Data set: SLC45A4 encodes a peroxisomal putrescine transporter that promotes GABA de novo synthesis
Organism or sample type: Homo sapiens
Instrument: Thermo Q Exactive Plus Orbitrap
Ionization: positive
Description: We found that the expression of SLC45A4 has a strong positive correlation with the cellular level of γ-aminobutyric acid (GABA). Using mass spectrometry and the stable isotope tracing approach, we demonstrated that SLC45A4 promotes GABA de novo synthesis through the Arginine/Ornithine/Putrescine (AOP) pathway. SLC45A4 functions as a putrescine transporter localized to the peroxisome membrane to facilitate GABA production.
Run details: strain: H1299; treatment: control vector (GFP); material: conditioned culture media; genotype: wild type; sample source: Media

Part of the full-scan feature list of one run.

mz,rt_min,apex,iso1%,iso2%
478.861,3.91,4.2e5,-,-
199.002,3.91,6.4e6,7,39
140.002,3.91,4.8e5,-,-
419.276,4.01,1.0e6,22,3
132.102,4.02,1.7e7,7,-
86.097,4.03,2.6e6,-,-
146.165,4.03,9.6e5,7,-
554.906,4.08,2.3e7,19,5
537.879,4.08,6.5e6,16,4
578.906,4.08,5.4e6,21,5
552.911,4.08,4.5e6,18,-
569.938,4.08,3.5e6,17,-
614.939,4.08,2.4e6,21,5
535.884,4.08,1.3e6,17,-
595.933,4.08,1.0e6,21,-
581.917,4.08,4.7e5,24,-
571.933,4.09,1.8e7,21,5
540.891,4.09,3.3e6,18,4
557.917,4.09,2.7e6,17,4
597.912,4.09,2.5e6,18,6
600.923,4.09,1.3e6,22,5
583.896,4.09,1.1e6,19,-
576.911,4.09,1.1e6,19,-
564.891,4.09,9.3e5,18,5
588.959,4.09,8.9e5,20,-
523.863,4.09,7.2e5,16,-
88.051,4.10,5.6e6,2,-
261.110,4.23,4.5e5,-,-
299.110,4.23,4.3e5,-,-
104.107,4.24,5.7e7,5,-
600.923,4.25,9.9e5,-,-
557.917,4.26,1.7e6,17,5
383.204,4.27,3.4e6,21,-
365.136,4.28,6.1e5,23,-
75.056,4.37,1.1e6,-,-
526.875,4.42,4.9e5,-,-
146.165,4.47,1.3e6,7,-
132.102,4.52,2.4e7,7,-
86.097,4.52,5.6e6,6,-
118.123,4.52,4.5e5,-,-
